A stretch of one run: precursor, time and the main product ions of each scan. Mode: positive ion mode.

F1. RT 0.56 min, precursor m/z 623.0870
(245.9600 37);
(274.9552 35);
(287.9731 36);
(289.9682 84);
(290.9548 44);
(291.9646 47);
(311.9750 42);
(329.9879 40);
(331.9828 127);
(333.9810 49);
(351.9912 80);
(352.9755 38);
(373.9971 35);
(394.0061 244);
(396.0023 45);
(412.0172 39);
(414.0152 150);
(416.0102 133);
(456.0280 193);
(458.0243 68);
(476.0362 221);
(477.0390 37);
(478.0323 365);
(479.0336 41);
(540.0533 906);
(541.0550 93);
(558.0659 278);
(559.0698 35);
(623.0876 999)

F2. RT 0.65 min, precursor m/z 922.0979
(133.0381 155);
(325.0892 65);
(339.9794 65);
(347.0584 141);
(459.0139 70);
(460.3927 75);
(477.8766 69);
(479.0229 64);
(494.0097 59);
(537.8810 56);
(580.9876 56);
(596.0507 70);
(622.0848 83);
(707.7130 58);
(725.9938 54);
(789.0767 57);
(922.0967 999)

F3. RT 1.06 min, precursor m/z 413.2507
(198.1321 220);
(214.1272 50);
(216.1411 999);
(217.1482 143);
(232.1426 80);
(234.1542 307);
(235.1525 63);
(276.1591 31);
(288.1264 41);
(306.1403 35);
(341.2004 62);
(359.2171 38);
(377.2270 182);
(378.2189 35);
(395.2452 58);
(413.2488 232)

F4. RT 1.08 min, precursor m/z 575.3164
(198.1304 57);
(214.1242 73);
(216.1420 999);
(217.1474 139);
(232.1379 189);
(234.1536 429);
(235.1572 59);
(378.2092 111);
(396.2208 175);
(397.2264 30);
(521.2816 35);
(539.2869 96);
(557.3081 87);
(558.3069 54);
(575.3182 261)

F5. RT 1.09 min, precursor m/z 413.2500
(198.1307 230);
(216.1414 999);
(217.1465 95);
(232.1395 38);
(234.1554 390);
(235.1572 64);
(251.1830 37);
(377.2310 65);
(395.2379 73);
(413.2485 161)

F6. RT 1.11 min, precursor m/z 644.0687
(106.9620 46);
(122.9364 145);
(174.9538 40);
(190.9277 38);
(191.0938 35);
(192.0735 32);
(196.8865 74);
(207.0746 42);
(220.9548 47);
(226.9771 47);
(236.9317 119);
(238.9271 63);
(242.9521 147);
(258.9260 98);
(260.9315 39);
(274.9037 46);
(283.0373 33);
(288.9507 89);
(289.9451 46);
(302.9363 33);
(304.9301 105);
(306.9165 73);
(324.9581 33);
(326.9266 39);
(327.1684 50);
(343.0610 46);
(359.2255 56);
(367.2289 35);
(368.9173 34);
(372.1519 34);
(440.1877 47);
(442.1435 32);
(538.9321 33);
(641.3435 124);
(642.3530 69);
(644.0772 999)

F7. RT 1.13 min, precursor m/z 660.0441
(106.9593 311);
(122.9357 999);
(124.9361 187);
(167.9357 90);
(174.9551 232);
(190.9292 183);
(207.0712 134);
(208.0717 85);
(226.9726 416);
(236.9283 342);
(242.9482 821);
(244.9467 163);
(258.9232 314);
(260.9189 126);
(266.1309 74);
(276.8931 74);
(288.9452 318);
(304.9221 282);
(316.8939 168);
(320.9024 207);
(322.8955 107);
(332.8713 149);
(334.1401 81);
(336.8826 81);
(362.9571 124);
(378.9365 94);
(418.2211 77);
(429.0683 82);
(430.9485 82);
(446.9442 122);
(457.1839 77);
(496.9813 75);
(537.2986 139);
(538.3036 107);
(657.3483 476);
(658.3345 151)

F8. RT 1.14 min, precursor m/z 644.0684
(122.9360 332);
(124.9343 120);
(158.9751 57);
(174.9518 44);
(180.9126 42);
(190.9298 160);
(191.0948 57);
(196.8883 57);
(206.9062 102);
(207.0657 50);
(209.0766 45);
(226.9719 151);
(236.9296 192);
(242.9506 366);
(244.9483 109);
(258.9260 431);
(260.9265 93);
(264.8847 42);
(274.9041 137);
(288.9512 176);
(290.9442 58);
(304.9225 234);
(305.9291 52);
(306.9182 55);
(320.8975 44);
(326.9147 118);
(343.1388 51);
(362.9722 42);
(368.9178 57);
(394.9143 57);
(401.0845 53);
(481.2583 56);
(521.2955 47);
(641.3439 125);
(642.3458 52);
(644.0746 999)

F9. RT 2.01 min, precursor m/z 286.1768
(97.0540 47);
(98.0686 70);
(99.1006 36);
(105.0467 40);
(110.0667 34);
(110.0803 36);
(116.0828 46);
(138.0994 44);
(139.0601 105);
(146.1060 34);
(153.1060 56);
(155.0966 82);
(161.1219 43);
(173.1124 37);
(175.1346 188);
(177.0861 45);
(180.0892 46);
(181.1137 999);
(182.1189 65);
(189.0974 47);
(193.1223 39);
(199.1215 54);
(203.1263 38);
(208.1334 53);
(209.1097 499);
(210.1017 49);
(221.1208 54);
(223.1704 39);
(226.1364 41);
(227.1214 342);
(228.1376 53);
(244.1513 68);
(269.1391 62);
(271.2054 38);
(284.1494 42);
(286.1740 240)

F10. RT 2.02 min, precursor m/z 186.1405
(99.0639 622);
(100.0598 84);
(103.0439 55);
(110.0816 140);
(112.0535 56);
(112.0972 163);
(113.0925 66);
(116.0794 999);
(124.0975 55);
(124.1245 53);
(126.8383 43);
(127.0562 212);
(130.1102 98);
(131.9575 49);
(133.1088 61);
(136.0860 49);
(136.1240 54);
(138.0813 113);
(141.0729 48);
(142.1142 71);
(143.9575 67);
(150.1055 61);
(152.0844 60);
(156.1107 43);
(157.1216 57);
(158.1092 157);
(159.1072 54);
(160.0473 52);
(169.0733 194);
(170.0780 53);
(171.0813 57);
(173.0938 53);
(175.1331 650);
(176.1405 112);
(184.1244 47)

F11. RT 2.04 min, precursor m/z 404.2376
(112.0581 131);
(129.1136 89);
(141.0777 153);
(150.1056 119);
(175.1176 65);
(178.1177 71);
(179.0442 78);
(180.1216 84);
(182.1468 71);
(183.1286 67);
(191.1352 79);
(195.1302 999);
(196.1351 135);
(203.0720 91);
(216.0997 66);
(216.1163 64);
(222.0732 105);
(223.1285 531);
(224.1264 107);
(225.1421 829);
(242.1698 72);
(254.1715 396);
(255.1804 77);
(258.1774 67);
(312.1780 66);
(320.1891 931);
(321.1860 164);
(322.2028 108);
(332.1965 91);
(350.2003 127);
(351.2086 75);
(368.2088 117);
(369.2280 67);
(384.2013 65);
(386.2207 202);
(404.2424 107)

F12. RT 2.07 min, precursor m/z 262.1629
(100.0494 77);
(106.0575 74);
(110.0797 150);
(116.0754 132);
(126.0664 60);
(128.0795 88);
(129.1121 999);
(129.1631 70);
(130.0574 162);
(130.1141 166);
(134.1065 66);
(147.0906 87);
(148.1236 64);
(150.1037 61);
(157.1052 88);
(161.0809 71);
(166.0658 122);
(166.1010 65);
(174.0961 64);
(175.1280 69);
(180.1236 131);
(185.1481 60);
(198.0049 71);
(198.0894 94);
(199.1290 138);
(203.0684 94);
(214.1379 88);
(216.1082 130);
(216.1504 103);
(218.1199 86);
(225.1205 75);
(232.1526 64);
(242.1347 115);
(245.1406 89);
(246.1096 96);
(260.1456 128)

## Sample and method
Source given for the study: Colostethus panamansis
Mass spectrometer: maXis
Medium: R2A broth
Setting: dorsal skin
Extract: ethyl acetate
Study: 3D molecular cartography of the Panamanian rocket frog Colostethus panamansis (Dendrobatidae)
